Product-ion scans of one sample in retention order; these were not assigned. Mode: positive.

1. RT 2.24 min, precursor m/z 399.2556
85.0787 (8), 87.0892 (8), 104.0454 (7), 129.1001 (11), 143.1115 (15), 147.1128 (9), 152.0708 (7), 158.0952 (9), 169.0565 (18), 176.0726 (9), 177.0996 (8), 183.1495 (25), 191.0725 (8), 197.1198 (6), 198.0516 (6), 199.1025 (6), 211.1423 (9), 220.1086 (6), 223.0499 (7), 229.1519 (100), 230.1532 (9), 232.1560 (7), 234.0342 (9), 237.9706 (6), 239.0929 (8), 249.1008 (8), 252.1077 (7), 270.1824 (8), 276.0074 (7), 279.1934 (8), 283.1373 (8), 284.1357 (6), 298.0879 (6), 360.1867 (6), 373.0746 (6), 397.1128 (9)

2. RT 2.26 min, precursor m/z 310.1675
70.0669 (13), 84.0821 (8), 98.0616 (4), 104.0555 (7), 108.0556 (3), 120.0815 (21), 124.0731 (4), 129.0974 (7), 130.0876 (4), 137.1071 (3), 143.0971 (6), 147.1130 (32), 153.1021 (3), 158.0611 (3), 161.0500 (5), 166.0549 (5), 178.9960 (4), 180.1064 (3), 195.1167 (3), 201.1311 (4), 209.1239 (6), 217.1327 (56), 218.1305 (13), 221.0645 (3), 226.1577 (11), 227.1310 (7), 230.1691 (3), 244.1640 (100), 245.1566 (5), 246.1123 (4), 254.1662 (4), 256.1414 (3), 263.1588 (4), 271.1049 (3), 300.1689 (11), 306.1531 (3)

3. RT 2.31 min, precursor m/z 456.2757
70.0660 (14), 115.0873 (12), 125.0689 (4), 129.0636 (4), 132.0997 (9), 141.0608 (5), 154.0181 (5), 169.1339 (26), 181.0912 (7), 186.0951 (7), 197.1244 (36), 198.1203 (30), 211.1356 (6), 225.1191 (7), 226.1178 (100), 227.1134 (16), 229.1451 (10), 242.1468 (53), 243.1373 (35), 244.1365 (5), 245.1279 (16), 260.1615 (16), 263.1382 (25), 307.1757 (6), 315.1514 (4), 325.1708 (5), 333.1789 (7), 339.1891 (8), 340.1867 (21), 341.1819 (7), 342.1844 (5), 357.2119 (87), 358.2138 (9), 360.1850 (23), 380.1678 (5), 435.1479 (7)

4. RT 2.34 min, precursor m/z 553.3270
70.0632 (14), 86.0986 (6), 116.0701 (6), 126.0546 (6), 147.0781 (13), 168.0815 (5), 183.1480 (48), 184.1059 (11), 195.0701 (7), 197.1284 (6), 211.1436 (49), 212.1011 (31), 213.1010 (6), 226.1558 (9), 227.1012 (6), 229.1536 (100), 230.1153 (69), 231.1210 (8), 241.1667 (6), 244.1290 (73), 245.1167 (25), 251.1467 (7), 264.1358 (8), 292.1979 (10), 308.1586 (10), 309.1442 (10), 325.1862 (35), 326.1889 (13), 327.1937 (11), 343.1964 (14), 362.1713 (9), 377.2172 (7), 440.2501 (21), 442.2641 (6), 536.3048 (6), 553.3252 (13)

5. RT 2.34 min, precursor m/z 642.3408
86.0945 (9), 102.0502 (14), 185.0932 (17), 185.1659 (15), 198.1229 (21), 211.1399 (11), 217.1251 (15), 226.1170 (100), 227.1190 (13), 229.1436 (14), 239.1418 (12), 241.1172 (10), 243.1505 (9), 258.0993 (11), 266.1477 (16), 268.1741 (10), 312.1591 (22), 314.1686 (14), 330.1682 (17), 331.1810 (14), 341.1826 (17), 346.1240 (9), 355.1614 (27), 356.1737 (13), 357.1827 (19), 375.1812 (20), 385.1754 (10), 391.2151 (10), 411.2074 (12), 428.1392 (18), 454.2386 (9), 455.2107 (17), 472.2353 (76), 473.2449 (10), 474.2552 (10), 512.2023 (10)

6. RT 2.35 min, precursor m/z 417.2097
70.0647 (5), 84.0762 (6), 104.0518 (5), 116.0770 (9), 120.0807 (9), 127.0869 (49), 129.0057 (5), 138.0640 (6), 145.1094 (5), 147.1125 (12), 155.0800 (100), 156.0839 (8), 159.1144 (7), 166.1205 (6), 182.0877 (5), 185.1626 (5), 210.0938 (6), 211.1420 (25), 215.1341 (5), 216.1153 (8), 217.1251 (17), 227.1351 (10), 237.1548 (5), 244.1638 (27), 245.1594 (10), 246.1314 (5), 263.1354 (5), 266.1321 (5), 271.8504 (5), 274.1486 (8), 286.1695 (7), 302.1473 (13), 306.1068 (4), 310.2036 (5), 320.1615 (5), 373.2137 (5)

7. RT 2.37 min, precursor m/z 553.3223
70.0684 (4), 120.0823 (4), 126.0547 (6), 147.0746 (11), 167.0792 (9), 168.0652 (3), 183.1483 (21), 184.1088 (7), 195.0774 (5), 197.1313 (7), 211.1447 (26), 212.1017 (25), 213.0972 (6), 226.1196 (3), 229.1529 (100), 230.1150 (35), 231.1193 (3), 236.1745 (4), 239.1464 (3), 244.1308 (40), 245.1234 (7), 263.1461 (3), 264.1327 (3), 267.1328 (12), 268.1327 (4), 307.1733 (5), 308.1612 (10), 309.1464 (14), 325.1865 (17), 326.1949 (7), 329.1776 (3), 343.1970 (8), 423.2186 (5), 440.2500 (17), 441.2481 (3), 553.3253 (7)

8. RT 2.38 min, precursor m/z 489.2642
70.0651 (10), 86.0987 (20), 104.0519 (5), 115.0972 (5), 116.0697 (20), 117.0681 (9), 120.0815 (17), 136.0761 (13), 137.0774 (11), 147.0792 (5), 171.0531 (5), 183.1472 (70), 184.1513 (19), 201.1186 (7), 211.1425 (84), 212.1437 (14), 217.1337 (5), 226.1160 (5), 227.0940 (5), 229.1461 (9), 230.1499 (5), 233.1264 (100), 234.1318 (13), 244.1266 (20), 245.1172 (21), 253.0700 (5), 261.1209 (82), 262.1269 (18), 263.1406 (40), 264.1358 (7), 279.1332 (51), 280.1357 (10), 326.1777 (6), 341.1801 (8), 374.2043 (10), 376.1850 (27)

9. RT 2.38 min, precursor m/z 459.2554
70.0624 (13), 71.0806 (7), 98.0616 (13), 141.1368 (6), 157.0970 (7), 158.0265 (7), 166.0824 (11), 169.1304 (39), 170.1374 (9), 174.0926 (6), 176.1338 (6), 183.1474 (8), 184.1061 (10), 195.1161 (6), 197.1267 (19), 198.1249 (6), 204.0981 (7), 211.1483 (12), 226.1111 (16), 227.1236 (7), 229.1561 (39), 230.1500 (10), 242.1516 (16), 243.1307 (16), 247.1067 (11), 260.1596 (7), 263.1378 (96), 264.1443 (14), 282.1513 (7), 309.1629 (9), 340.1852 (17), 344.1799 (7), 353.1804 (7), 357.2161 (16), 360.1902 (100), 361.1839 (18)

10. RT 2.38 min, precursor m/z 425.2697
70.0658 (8), 72.0782 (8), 86.0987 (17), 116.0719 (18), 126.0547 (7), 145.0404 (6), 155.1546 (5), 167.1528 (6), 169.1321 (83), 171.1448 (5), 178.1274 (5), 183.1482 (100), 184.1534 (4), 185.1628 (10), 197.1268 (70), 198.1226 (5), 211.1411 (99), 212.1487 (20), 213.0824 (5), 215.1408 (48), 216.1376 (9), 217.1171 (5), 229.1584 (7), 230.0949 (5), 241.1555 (6), 259.1290 (7), 270.1299 (6), 282.2155 (16), 285.6848 (7), 292.1747 (5), 297.1361 (5), 310.2138 (13), 311.2489 (6), 312.1846 (11), 376.1463 (6), 395.6913 (7)

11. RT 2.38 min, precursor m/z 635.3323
70.0665 (5), 141.1023 (5), 147.0787 (5), 167.0905 (5), 182.1137 (6), 183.1474 (5), 196.0544 (11), 197.1286 (9), 203.0795 (7), 215.1437 (5), 217.1183 (43), 218.0869 (5), 229.1523 (17), 244.1278 (8), 245.1208 (7), 255.1051 (6), 264.1397 (5), 269.1147 (7), 277.0833 (8), 284.1033 (5), 294.1796 (15), 295.1895 (5), 296.1603 (7), 306.1198 (5), 314.1720 (100), 315.1720 (13), 316.6588 (5), 322.1724 (5), 341.1880 (11), 342.2457 (5), 356.1093 (5), 360.1968 (7), 419.2405 (9), 428.2620 (5), 453.6642 (5), 493.2152 (7)

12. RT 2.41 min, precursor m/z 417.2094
70.0659 (7), 86.0928 (6), 116.0707 (16), 117.0750 (8), 120.0858 (9), 121.0881 (7), 127.0864 (75), 128.0910 (6), 155.0816 (100), 156.0890 (8), 170.0591 (9), 170.1207 (7), 172.0298 (5), 174.1262 (5), 180.1065 (6), 183.1246 (6), 202.1087 (5), 205.0981 (6), 212.1437 (5), 216.1193 (9), 217.1306 (11), 223.0878 (9), 225.1107 (7), 230.1692 (5), 245.1324 (7), 256.1345 (7), 260.0975 (5), 263.1334 (6), 265.1766 (6), 274.1466 (13), 292.1964 (6), 300.1161 (6), 302.1447 (6), 311.1477 (6), 357.1444 (6), 399.1730 (6)

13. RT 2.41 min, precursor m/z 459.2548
70.0686 (4), 98.0596 (7), 101.0698 (3), 110.0725 (4), 112.0878 (4), 126.0556 (11), 128.0520 (3), 138.0642 (3), 153.1290 (4), 165.0462 (3), 167.1080 (3), 169.1305 (30), 170.1393 (5), 183.1560 (3), 195.1128 (7), 197.1280 (19), 198.1300 (6), 200.1020 (3), 205.0998 (3), 211.1422 (4), 213.0952 (6), 226.1160 (6), 227.1096 (3), 229.1527 (13), 233.1224 (3), 242.1479 (5), 246.0617 (3), 250.1480 (3), 251.1268 (3), 263.1391 (100), 264.1431 (11), 312.1903 (3), 325.1768 (3), 360.1929 (57), 361.1956 (15), 362.1872 (4)

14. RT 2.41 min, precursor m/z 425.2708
86.0928 (7), 87.1011 (7), 98.0616 (7), 116.0702 (10), 151.0898 (9), 155.1437 (6), 167.0833 (8), 169.1335 (19), 173.1016 (7), 174.0337 (6), 183.1480 (40), 184.1321 (7), 197.1284 (17), 198.0874 (6), 210.0692 (7), 211.1426 (100), 212.1382 (7), 215.1375 (50), 221.0930 (7), 227.1000 (6), 229.1510 (6), 230.1112 (6), 233.0794 (6), 235.0982 (6), 241.0878 (6), 244.1158 (7), 245.1127 (13), 249.1207 (11), 277.1097 (7), 297.6807 (9), 301.0776 (8), 312.1803 (13), 327.1107 (6), 340.1029 (6), 364.1045 (8), 398.1549 (6)

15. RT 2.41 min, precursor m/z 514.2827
70.0609 (9), 72.0836 (4), 142.0545 (4), 147.0741 (5), 155.0892 (4), 159.0744 (7), 166.0796 (4), 171.0698 (6), 183.1467 (4), 185.0994 (4), 187.0747 (4), 191.0812 (4), 211.0681 (5), 211.1422 (5), 214.1165 (5), 217.0859 (4), 229.1540 (100), 230.1570 (21), 231.1035 (4), 237.0569 (4), 241.1194 (4), 243.1217 (5), 284.1205 (6), 285.1141 (12), 286.1375 (8), 301.2435 (5), 309.1495 (5), 316.1258 (4), 326.1741 (5), 343.1071 (5), 356.1333 (4), 359.2073 (4), 371.2220 (6), 383.7000 (4), 422.2156 (4), 440.2420 (7)

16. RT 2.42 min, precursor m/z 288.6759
70.0655 (8), 83.0625 (7), 86.0973 (14), 95.0573 (7), 96.0773 (4), 97.0669 (4), 109.0252 (4), 110.0721 (100), 111.0712 (4), 112.0811 (5), 114.9741 (4), 116.0700 (18), 119.0627 (4), 161.0420 (4), 165.1363 (5), 178.1347 (84), 179.1331 (18), 181.1087 (4), 183.1523 (7), 190.1308 (4), 194.1057 (5), 195.8777 (4), 206.1211 (9), 207.1281 (4), 218.1270 (5), 221.1499 (4), 223.1553 (79), 224.1545 (11), 229.1414 (4), 234.0926 (4), 244.0163 (5), 251.1512 (31), 252.0987 (10), 254.0748 (4), 264.1396 (4), 280.1633 (4)

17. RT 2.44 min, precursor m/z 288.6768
70.0644 (20), 71.0699 (4), 81.0361 (3), 86.0951 (4), 93.0429 (4), 95.0613 (11), 109.9322 (3), 110.0713 (100), 111.0779 (16), 116.0686 (10), 119.0627 (3), 122.0721 (4), 136.0795 (3), 137.0923 (3), 138.0691 (5), 161.0991 (4), 167.0878 (6), 175.1286 (3), 178.1320 (56), 179.1446 (3), 183.1646 (4), 186.0485 (3), 187.1107 (4), 188.1148 (5), 195.1469 (3), 200.0750 (4), 206.1310 (8), 212.1437 (3), 221.1499 (4), 223.1554 (58), 224.1566 (5), 229.1550 (3), 233.0600 (3), 233.1379 (6), 251.1536 (13), 252.0975 (5)

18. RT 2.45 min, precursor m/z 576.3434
70.0793 (7), 110.0742 (24), 120.0852 (7), 136.0718 (10), 138.0677 (6), 152.1100 (6), 173.1199 (6), 178.1322 (20), 183.1473 (48), 185.1021 (9), 188.0798 (6), 209.0981 (6), 211.1452 (74), 212.1530 (6), 216.0984 (12), 221.1784 (7), 223.1553 (90), 224.1600 (13), 229.1555 (12), 234.1219 (9), 251.1485 (100), 252.1533 (12), 264.0568 (6), 298.0988 (7), 319.1741 (8), 326.2087 (47), 327.2036 (14), 328.2113 (6), 331.1604 (11), 331.6687 (7), 348.1627 (7), 375.2238 (6), 428.2178 (7), 452.7144 (7), 461.2882 (11), 462.2315 (10)

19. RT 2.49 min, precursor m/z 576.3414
84.0821 (14), 102.0525 (12), 110.0731 (18), 116.0701 (20), 141.0988 (13), 178.1369 (11), 179.1019 (12), 183.1476 (84), 199.1113 (12), 206.1336 (13), 207.1368 (13), 211.1445 (100), 212.1528 (32), 213.0992 (16), 217.1244 (32), 218.1333 (11), 223.1530 (65), 224.1633 (22), 225.1584 (13), 226.1216 (13), 229.1605 (22), 245.1301 (35), 251.1484 (96), 302.1401 (18), 326.2064 (16), 331.1662 (14), 337.1913 (12), 359.2042 (12), 364.1772 (18), 376.2078 (11), 391.1648 (11), 433.2756 (17), 439.2809 (16), 461.2991 (16), 464.2466 (12), 532.2594 (12)

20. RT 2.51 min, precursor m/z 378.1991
69.0744 (9), 70.0678 (9), 73.0335 (9), 86.0965 (19), 100.0406 (9), 103.0593 (9), 110.0231 (9), 120.0800 (12), 132.1055 (11), 138.0864 (12), 139.0844 (15), 152.0783 (10), 157.0633 (30), 167.0778 (58), 168.0846 (26), 175.0709 (25), 183.0263 (9), 184.1021 (26), 195.0722 (13), 197.1372 (9), 201.1200 (12), 204.0398 (9), 211.1418 (12), 212.1007 (64), 213.1072 (17), 217.1240 (21), 229.1511 (100), 239.1416 (22), 261.1390 (16), 264.1317 (11), 270.1399 (9), 300.1266 (13), 308.1635 (13), 309.1431 (39), 316.1714 (14), 340.1535 (15)

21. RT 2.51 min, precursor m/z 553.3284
86.0941 (5), 147.0738 (5), 155.1116 (3), 167.0830 (5), 183.1458 (9), 184.1072 (10), 185.1671 (4), 192.1573 (3), 195.1090 (5), 196.0620 (4), 197.1193 (3), 200.1421 (5), 201.1218 (3), 211.1438 (9), 212.1081 (13), 213.1089 (5), 228.1259 (3), 229.1531 (100), 230.1524 (7), 239.1416 (4), 244.1327 (6), 245.1221 (4), 247.1223 (3), 266.1783 (3), 267.1281 (4), 309.1482 (6), 310.1529 (4), 325.1809 (9), 326.2089 (33), 327.2043 (7), 343.1987 (5), 344.1884 (3), 397.6964 (3), 439.1766 (4), 440.2442 (7), 441.2494 (6)

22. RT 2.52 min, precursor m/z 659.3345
87.1009 (5), 120.0800 (8), 141.1011 (6), 169.0948 (41), 199.1089 (12), 211.1062 (5), 212.1039 (6), 213.1127 (6), 218.1360 (6), 227.1007 (43), 228.1004 (5), 229.1249 (19), 245.1151 (23), 247.1243 (9), 273.1550 (5), 298.1553 (5), 316.1659 (15), 342.1822 (5), 344.1798 (100), 345.1859 (17), 346.1869 (5), 357.2161 (6), 364.1768 (5), 374.1648 (5), 392.1862 (6), 397.1500 (5), 409.1416 (5), 421.1284 (6), 491.2479 (9), 492.2538 (12), 498.5606 (5), 560.2640 (6), 595.3270 (6), 639.3195 (5), 657.3354 (12), 659.3336 (12)

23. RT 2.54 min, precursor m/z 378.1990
70.0259 (5), 70.0646 (14), 86.0986 (6), 87.0534 (5), 98.0616 (6), 114.0532 (6), 115.0834 (5), 116.0701 (5), 120.0839 (9), 122.0719 (5), 149.0206 (7), 157.0600 (6), 158.0469 (5), 165.1444 (5), 167.0753 (14), 168.0783 (5), 172.0213 (5), 183.1506 (13), 184.1124 (14), 195.0808 (11), 198.1231 (5), 200.1108 (6), 212.1028 (12), 229.1555 (100), 230.1555 (9), 239.0334 (6), 263.1427 (8), 300.1159 (5), 300.9999 (5), 308.1804 (6), 309.1419 (6), 310.1416 (9), 313.1520 (6), 326.2004 (5), 329.2004 (5), 357.6743 (5)

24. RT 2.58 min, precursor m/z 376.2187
80.0522 (6), 84.0821 (7), 87.0535 (8), 98.0616 (10), 120.0816 (29), 122.0860 (6), 134.0642 (9), 139.0845 (6), 142.8913 (9), 157.0628 (6), 167.0749 (8), 170.0624 (9), 172.1217 (8), 177.0739 (6), 183.1520 (7), 184.1083 (22), 186.0942 (7), 199.0643 (7), 210.1615 (6), 211.1791 (6), 212.0974 (23), 217.1301 (17), 229.1565 (100), 230.1628 (12), 246.1315 (9), 252.1681 (8), 254.1458 (8), 255.1120 (7), 261.0923 (7), 263.1417 (11), 269.1145 (7), 273.1026 (8), 273.2080 (6), 299.1180 (7), 316.1256 (7), 370.1619 (9)

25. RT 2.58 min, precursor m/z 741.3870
115.0903 (8), 155.0779 (46), 183.1507 (21), 199.1418 (8), 213.0825 (11), 217.1355 (13), 224.1361 (20), 229.1493 (12), 230.1139 (100), 231.1055 (19), 240.1681 (7), 245.1292 (10), 252.1366 (22), 259.1083 (7), 285.1951 (26), 302.1492 (19), 337.2207 (42), 338.2301 (18), 358.2151 (15), 365.2130 (29), 370.1987 (8), 371.2135 (15), 392.1740 (9), 399.1902 (8), 400.2050 (12), 484.2858 (28), 485.2874 (15), 493.8331 (10), 495.2615 (9), 497.2818 (11), 505.7458 (8), 512.2849 (53), 513.2952 (35), 594.3129 (15), 595.3177 (8), 741.3896 (58)

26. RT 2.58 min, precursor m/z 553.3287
98.0616 (9), 155.1128 (5), 167.1060 (5), 177.0994 (4), 183.1490 (19), 188.0709 (4), 196.1114 (6), 200.1436 (6), 201.1187 (5), 211.1435 (8), 212.0971 (8), 213.1113 (13), 227.1714 (4), 228.1331 (6), 229.1562 (100), 230.1534 (11), 244.1247 (12), 247.1125 (5), 287.1085 (4), 306.1251 (5), 308.1527 (6), 309.1448 (10), 325.1837 (7), 326.2045 (63), 327.2100 (7), 328.2182 (5), 342.1511 (8), 344.1900 (5), 360.1862 (6), 405.2163 (5), 421.1420 (5), 439.1893 (19), 440.2492 (5), 453.5009 (8), 509.3502 (5), 551.2594 (6)

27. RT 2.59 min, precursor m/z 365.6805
70.0715 (10), 84.0839 (15), 85.0492 (7), 86.0927 (9), 94.0677 (8), 101.1082 (8), 129.1036 (8), 130.0804 (11), 131.0846 (10), 139.0770 (9), 147.1120 (31), 150.0572 (11), 167.0819 (73), 168.0816 (8), 183.1127 (9), 189.0775 (9), 195.0844 (8), 197.0837 (12), 212.1157 (9), 214.0977 (9), 217.1285 (23), 219.0987 (8), 226.1450 (11), 227.1416 (8), 229.1477 (11), 238.0883 (10), 244.1646 (100), 245.1385 (14), 257.0807 (9), 259.1288 (8), 266.1218 (11), 267.0689 (10), 281.0707 (8), 349.1190 (11), 350.1678 (8), 352.1148 (10)

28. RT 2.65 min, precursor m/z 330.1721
55.8935 (10), 70.0653 (51), 72.0819 (21), 81.0361 (12), 120.0798 (57), 121.0811 (10), 130.0650 (18), 132.0790 (12), 137.0667 (27), 139.0019 (10), 139.0805 (12), 141.1013 (75), 147.0741 (10), 169.0938 (46), 171.0948 (11), 172.1051 (11), 183.1121 (40), 184.0802 (15), 187.1718 (12), 194.0933 (11), 199.1182 (19), 210.0932 (12), 217.1353 (100), 219.1355 (12), 227.0947 (15), 229.1106 (10), 243.1508 (11), 244.1258 (18), 245.1130 (14), 249.1409 (16), 257.0809 (15), 269.1356 (11), 270.1597 (34), 271.1593 (15), 298.1550 (60), 316.1629 (24)

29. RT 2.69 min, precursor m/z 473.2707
70.0661 (6), 84.0411 (4), 120.0809 (6), 132.8271 (4), 146.0322 (3), 181.1257 (5), 183.1466 (8), 187.0844 (4), 197.1195 (4), 202.1085 (2), 211.1459 (3), 213.1287 (2), 215.1341 (4), 216.2294 (3), 217.1350 (26), 218.1362 (4), 219.1353 (2), 227.1809 (3), 229.1552 (100), 230.0240 (3), 230.1534 (13), 241.9395 (2), 245.1210 (14), 246.1315 (3), 251.1064 (2), 263.1355 (4), 272.1974 (4), 296.6805 (4), 298.1315 (3), 309.1605 (3), 360.1943 (4), 362.0879 (3), 376.2259 (7), 377.2297 (2), 389.4143 (4), 415.0943 (2)

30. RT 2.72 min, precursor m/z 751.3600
116.0700 (12), 136.0733 (27), 166.0831 (35), 169.1325 (32), 197.1289 (38), 209.0907 (19), 210.0873 (23), 211.1456 (14), 229.1449 (15), 230.1172 (11), 233.1233 (35), 238.1176 (13), 253.0898 (11), 261.1236 (33), 262.1398 (20), 263.1362 (69), 264.1372 (36), 299.1888 (11), 300.1156 (11), 326.1700 (40), 327.1679 (26), 333.1906 (12), 335.2998 (11), 357.0870 (11), 360.2014 (13), 374.1703 (16), 375.1263 (11), 459.1922 (14), 461.2347 (16), 465.1393 (11), 489.2352 (100), 490.2685 (14), 588.3026 (15), 639.2391 (13), 699.4818 (14), 751.3596 (40)

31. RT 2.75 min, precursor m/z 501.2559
106.0639 (10), 129.1071 (11), 136.0812 (16), 141.1441 (10), 155.0829 (39), 175.1199 (10), 176.0744 (9), 183.1478 (41), 184.1559 (15), 198.1678 (9), 204.1385 (17), 211.1385 (12), 213.0856 (50), 217.1352 (11), 229.0936 (17), 230.1146 (100), 231.1207 (14), 233.1302 (29), 235.0638 (10), 243.1107 (10), 245.1266 (33), 252.1331 (27), 257.1064 (9), 261.1275 (47), 285.1894 (13), 301.1822 (9), 337.2207 (42), 339.2331 (13), 365.2283 (15), 387.2050 (16), 390.1877 (17), 399.1852 (12), 408.1883 (12), 437.2396 (13), 444.5188 (10), 465.2081 (9)

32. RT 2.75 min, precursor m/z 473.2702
84.0469 (7), 98.0615 (6), 126.0546 (6), 183.1502 (7), 185.1051 (7), 195.1110 (10), 197.0568 (8), 199.1201 (6), 201.1219 (7), 203.0701 (8), 210.0597 (6), 211.1526 (20), 215.0960 (7), 216.1168 (6), 217.1328 (40), 218.1399 (16), 223.1066 (6), 229.1523 (100), 230.1561 (18), 233.1278 (7), 245.1224 (11), 246.1414 (6), 247.0522 (8), 263.1381 (9), 273.1024 (7), 274.1146 (7), 313.1743 (6), 326.1656 (9), 339.1509 (9), 348.2975 (6), 349.2260 (6), 366.1258 (6), 370.2720 (7), 394.1960 (7), 402.1197 (9), 441.2458 (7)

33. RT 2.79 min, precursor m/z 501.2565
70.0644 (17), 86.0951 (6), 120.0800 (10), 127.0856 (14), 133.0579 (9), 136.0760 (16), 137.0727 (7), 155.0819 (35), 156.0770 (6), 183.0806 (6), 183.1511 (38), 184.0745 (9), 204.1379 (9), 213.0855 (41), 214.0871 (15), 217.1345 (15), 218.1365 (7), 224.1425 (7), 230.1116 (100), 231.1173 (25), 233.1297 (22), 240.1741 (9), 245.1295 (16), 252.1331 (17), 261.1222 (32), 269.1669 (7), 270.1581 (7), 301.1852 (23), 302.1543 (8), 318.1491 (10), 337.2203 (33), 365.2187 (15), 387.1984 (11), 399.1982 (13), 408.1989 (9), 476.2452 (13)

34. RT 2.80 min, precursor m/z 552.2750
86.1046 (8), 96.0460 (7), 183.1516 (24), 194.0975 (12), 200.1404 (7), 211.1448 (25), 217.1302 (11), 225.1202 (6), 227.1715 (6), 229.1542 (100), 230.1615 (14), 231.1145 (7), 233.1321 (7), 245.1326 (8), 270.1508 (6), 272.1002 (8), 277.1096 (6), 280.1206 (7), 293.1778 (6), 296.1320 (19), 298.6823 (6), 311.7325 (6), 322.1334 (6), 324.2268 (6), 326.2118 (18), 329.1891 (8), 332.1607 (6), 342.1417 (17), 377.1977 (8), 408.2660 (6), 417.2141 (8), 439.1941 (38), 440.2140 (9), 468.2244 (6), 470.4891 (7), 482.2305 (8)

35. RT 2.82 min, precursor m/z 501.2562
70.0640 (21), 102.0525 (5), 120.0801 (15), 136.0750 (11), 146.0630 (5), 155.0829 (24), 166.0630 (5), 172.1133 (7), 183.1449 (30), 184.0659 (10), 185.0859 (7), 204.1371 (6), 213.0833 (17), 217.1335 (8), 228.1306 (5), 229.0959 (19), 230.1117 (100), 231.1130 (20), 233.1236 (17), 240.1746 (10), 245.1338 (10), 252.1361 (21), 253.1407 (5), 261.1208 (8), 263.1252 (5), 301.1819 (14), 329.1928 (8), 337.2244 (23), 338.2333 (5), 340.0909 (5), 365.2215 (13), 390.1772 (9), 392.1992 (8), 399.2020 (11), 408.1888 (6), 484.2861 (6)

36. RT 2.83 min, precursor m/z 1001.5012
137.0788 (7), 155.0800 (11), 183.1422 (12), 184.1591 (10), 195.1111 (7), 211.1443 (7), 224.1170 (7), 229.1485 (15), 230.1159 (33), 231.1113 (11), 233.1356 (11), 240.1642 (11), 245.1325 (12), 252.1344 (23), 261.1230 (19), 269.1686 (11), 326.1740 (8), 329.1748 (7), 337.2242 (69), 338.2214 (16), 365.2171 (100), 366.2227 (12), 390.1819 (15), 399.1883 (7), 402.1455 (7), 408.1742 (10), 476.2557 (9), 477.2461 (11), 480.2865 (8), 505.2484 (9), 562.2730 (14), 594.3211 (44), 595.3254 (23), 741.4100 (11), 772.4014 (16), 1001.5159 (37)

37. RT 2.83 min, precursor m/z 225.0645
125.0405 (5), 126.0331 (5), 131.9764 (4), 150.0338 (6), 152.0493 (10), 153.0424 (7), 159.0662 (4), 163.1192 (4), 171.0530 (14), 179.0589 (100), 180.0614 (35), 182.0791 (5), 184.0627 (7), 197.0692 (14), 207.0589 (59), 208.0604 (10), 225.0652 (16)

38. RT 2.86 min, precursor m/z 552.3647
70.0659 (6), 86.0985 (6), 126.0473 (6), 141.1062 (8), 183.1465 (24), 195.1198 (5), 199.1902 (6), 201.1218 (10), 207.0954 (7), 209.1552 (6), 211.1419 (64), 213.1049 (5), 229.1527 (100), 230.1404 (10), 237.1938 (6), 239.1408 (6), 251.0758 (8), 263.9009 (6), 271.1885 (6), 306.2162 (9), 307.2243 (8), 308.1935 (7), 324.2273 (6), 326.2092 (12), 342.1394 (13), 369.2178 (6), 377.2590 (6), 377.6924 (8), 394.1704 (7), 396.1978 (8), 416.1075 (8), 421.2663 (11), 439.1945 (24), 440.2024 (11), 475.7429 (6), 494.2091 (6)

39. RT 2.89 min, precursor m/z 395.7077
70.0632 (23), 97.0605 (11), 110.0724 (8), 120.0801 (39), 121.0880 (10), 122.0860 (11), 126.0546 (8), 127.0872 (8), 131.0480 (10), 136.0745 (60), 143.1122 (10), 152.0390 (9), 155.0800 (12), 156.0817 (8), 183.1375 (9), 217.1315 (100), 229.1457 (20), 230.1547 (8), 233.1251 (21), 236.0958 (11), 244.0956 (11), 245.1306 (31), 246.1353 (10), 251.1366 (11), 256.1321 (9), 261.1294 (21), 298.1754 (14), 301.0602 (12), 302.1426 (11), 314.1565 (10), 320.1548 (12), 337.2168 (10), 340.1377 (11), 358.1686 (9), 363.2045 (11), 383.2127 (15)

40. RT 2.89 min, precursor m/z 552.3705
70.0686 (5), 160.0645 (5), 183.1488 (20), 198.1319 (4), 200.1378 (5), 206.0694 (5), 208.1425 (4), 211.1420 (41), 218.1550 (5), 227.0752 (5), 227.1373 (5), 229.1526 (100), 230.1520 (7), 242.9914 (4), 279.1348 (5), 297.2406 (4), 306.2198 (6), 308.2163 (6), 320.0930 (4), 324.2338 (4), 326.2026 (9), 333.6679 (4), 334.1687 (4), 342.2452 (5), 343.2365 (5), 350.2034 (4), 363.1680 (6), 366.1379 (4), 393.2751 (4), 414.9902 (4), 418.0864 (5), 433.6601 (4), 439.1862 (12), 439.2826 (7), 440.3119 (8), 513.2269 (4)

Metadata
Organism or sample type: Pseudomonas aeruginosa
Mass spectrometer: microTOF LC
Strain: PA14
Genotype: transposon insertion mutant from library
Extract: ethyl acetate/methanol
Data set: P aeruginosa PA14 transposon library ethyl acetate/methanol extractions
